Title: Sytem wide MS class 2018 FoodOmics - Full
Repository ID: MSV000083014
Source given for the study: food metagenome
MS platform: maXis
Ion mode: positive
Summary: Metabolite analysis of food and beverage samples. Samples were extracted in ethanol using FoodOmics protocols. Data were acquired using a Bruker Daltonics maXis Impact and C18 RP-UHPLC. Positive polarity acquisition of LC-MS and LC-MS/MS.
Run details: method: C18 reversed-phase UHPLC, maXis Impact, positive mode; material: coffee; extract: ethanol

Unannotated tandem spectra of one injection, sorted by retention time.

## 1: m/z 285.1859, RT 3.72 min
285.1845	56
239.1801	95
229.1221	32
211.1488	43
197.1329	63
183.1180	100
169.1021	43
159.1177	33
157.1013	46
155.0863	38
145.1013	57
143.0856	35
131.0867	42
105.0710	44

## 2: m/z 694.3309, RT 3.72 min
694.3284	91
692.2760	8
691.3296	9
539.2603	9
353.1807	19
343.1594	10
342.1573	40
325.1296	23
240.0981	17
163.0386	22
159.0913	58
157.0780	10
156.0774	100
110.0723	34

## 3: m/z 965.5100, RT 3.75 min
304.1981	9
303.1951	38
287.1916	3
286.1893	17
285.1855	100
239.1801	7
229.1250	4
163.0613	4

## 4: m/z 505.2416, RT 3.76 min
505.2418	100
503.2620	6
503.1912	7
502.2089	5
314.0967	5
311.0930	5
271.1026	4
269.0772	5
203.0545	5
163.0403	6
139.0396	5
137.0621	9
137.0244	10
136.0765	5

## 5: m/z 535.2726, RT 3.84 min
533.2465	8
533.1912	8
532.1984	12
358.1333	7
295.1667	17
247.1118	8
240.0989	20
212.1042	11
195.0752	10
163.0390	9
137.0780	9
137.0240	6
136.0761	100
129.0670	14

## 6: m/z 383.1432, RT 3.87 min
381.1831	15
381.1488	9
338.1553	6
324.1212	6
203.0688	25
192.0731	10
191.0705	100
177.0552	11
163.0772	22
163.0376	13
157.0741	6
148.0471	5
133.0670	6
130.0661	7

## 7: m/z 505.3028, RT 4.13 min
505.3029	100
503.1882	6
406.2353	11
395.1957	6
285.1904	6
209.1292	11
180.1033	28
163.0397	7
161.0611	15
155.0816	10
153.1110	5
152.1078	36
141.0657	12
70.0666	6

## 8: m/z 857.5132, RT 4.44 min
857.5109	100
855.3967	5
855.3447	5
855.2768	5
854.4113	8
854.3313	7
854.2835	4
613.3379	4
494.2294	4
476.2047	4
367.1317	4
318.1453	5
308.1492	4
163.0399	8

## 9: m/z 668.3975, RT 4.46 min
539.2877	9
538.2864	35
426.2050	19
425.2035	100
398.2127	18
397.2079	71
313.1213	8
312.1170	49
284.1253	9
241.0834	8
227.1746	6
199.1783	7
163.0394	12
86.0974	24

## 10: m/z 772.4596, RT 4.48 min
772.4593	100
770.4784	6
770.3517	9
770.2791	6
769.3682	5
769.2616	8
659.3668	4
490.2678	5
431.2334	6
403.2323	4
318.1185	4
290.1537	6
289.1537	5
163.0407	5

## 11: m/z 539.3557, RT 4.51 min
410.2481	13
409.2446	43
382.2546	11
381.2499	39
297.1643	12
296.1603	47
268.1673	23
227.1771	6
199.1811	19
183.0760	11
155.0813	11
131.1178	5
87.0999	6
86.0981	100

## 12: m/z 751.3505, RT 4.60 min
751.3510	100
749.3798	2
749.3428	2
749.2587	2
748.4093	1
748.3439	2
748.2818	2
597.2535	1
449.1736	3
434.1331	1
195.0873	1
163.0379	2
137.0621	1
86.0981	1

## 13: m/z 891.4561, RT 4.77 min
889.3021	8
888.2991	8
485.2732	21
457.2823	9
408.1908	29
407.1931	100
390.1676	25
372.1913	26
362.1716	13
228.1064	11
227.1053	57
199.1106	20
163.0394	7
120.0814	22

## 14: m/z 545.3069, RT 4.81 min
543.2814	7
543.2082	11
542.2348	9
339.2016	19
295.1585	6
227.1235	9
226.1197	58
208.1166	17
207.1138	100
195.0835	6
191.0721	12
151.1248	25
136.0750	8
86.0978	11

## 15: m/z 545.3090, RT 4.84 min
543.2131	8
542.2817	7
487.2278	8
339.2044	23
285.1857	7
227.1219	11
226.1178	46
208.1150	17
207.1128	100
195.0858	9
189.0923	6
163.0396	9
152.1281	7
151.1253	32

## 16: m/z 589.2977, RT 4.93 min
589.2977	100
587.2952	2
587.2275	3
587.1939	2
586.0541	3
558.0090	2
397.1356	2
328.1157	3
287.1106	3
226.1179	5
191.0851	2
120.0820	2

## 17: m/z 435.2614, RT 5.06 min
435.2660	4
335.1945	11
293.2073	3
292.2043	9
229.1569	5
222.1115	4
208.1179	11
207.1133	100
179.1189	9
152.1259	5
151.1236	41
116.0749	3

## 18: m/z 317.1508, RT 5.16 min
317.1517	29
204.0835	8
203.0827	100
201.0913	3
191.0761	3
134.0596	14
107.0489	7

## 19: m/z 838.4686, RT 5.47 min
838.4675	100
836.3438	2
835.3703	2
726.3867	4
725.3819	10
707.3804	2
679.3884	2
612.2864	2
501.2761	3
338.2065	2
163.0381	2
136.0766	3
86.0980	2

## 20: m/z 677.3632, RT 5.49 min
677.3622	100
496.2803	2
495.2750	6
494.2743	15
450.2029	1
423.2014	2
422.2057	3
323.1340	1
275.1462	1
250.1526	2

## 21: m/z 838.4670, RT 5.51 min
838.4647	100
836.4012	8
726.3834	5
725.3790	7

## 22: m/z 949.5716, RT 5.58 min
949.5762	100
630.4247	6
263.1771	6
120.0799	6

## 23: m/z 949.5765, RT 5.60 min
949.5739	100
802.5042	3
630.4223	11
602.4204	4
520.3194	3
517.3489	3
320.1561	4
263.1762	9

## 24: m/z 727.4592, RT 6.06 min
484.2836	27
483.2802	77
413.2469	23
412.2443	100
395.2378	22
394.2344	75
384.2507	16
314.1839	7
313.1757	63
295.1655	23
245.1868	12
185.1280	9
157.1362	14
72.0821	7

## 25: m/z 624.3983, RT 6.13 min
622.0289	100
558.0178	4
540.0067	11
477.9903	5

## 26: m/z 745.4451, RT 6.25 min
745.4449	100
688.4309	5

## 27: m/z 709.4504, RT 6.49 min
466.2726	16
465.2737	46
395.2368	19
394.2337	100
366.2384	12
296.1711	13
295.1663	85
284.1989	6
254.1517	7
185.1274	10
183.1137	12
157.1338	12
155.1205	8
72.0852	7

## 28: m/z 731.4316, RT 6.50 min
731.4298	100
619.3502	10
618.3496	17
572.3602	4

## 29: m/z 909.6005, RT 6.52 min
778.5032	16
666.4297	29
665.4248	74
595.3862	16
594.3898	38
577.3830	24
576.3775	91
496.3210	22
495.3186	43
478.3113	28
477.3090	100
394.2701	74
295.2026	81
182.1173	42

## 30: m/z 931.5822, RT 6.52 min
931.5834	100
819.4985	5
439.2995	11
438.2991	13
378.1856	10
377.1808	23
325.2113	21
223.1086	5
155.0838	4
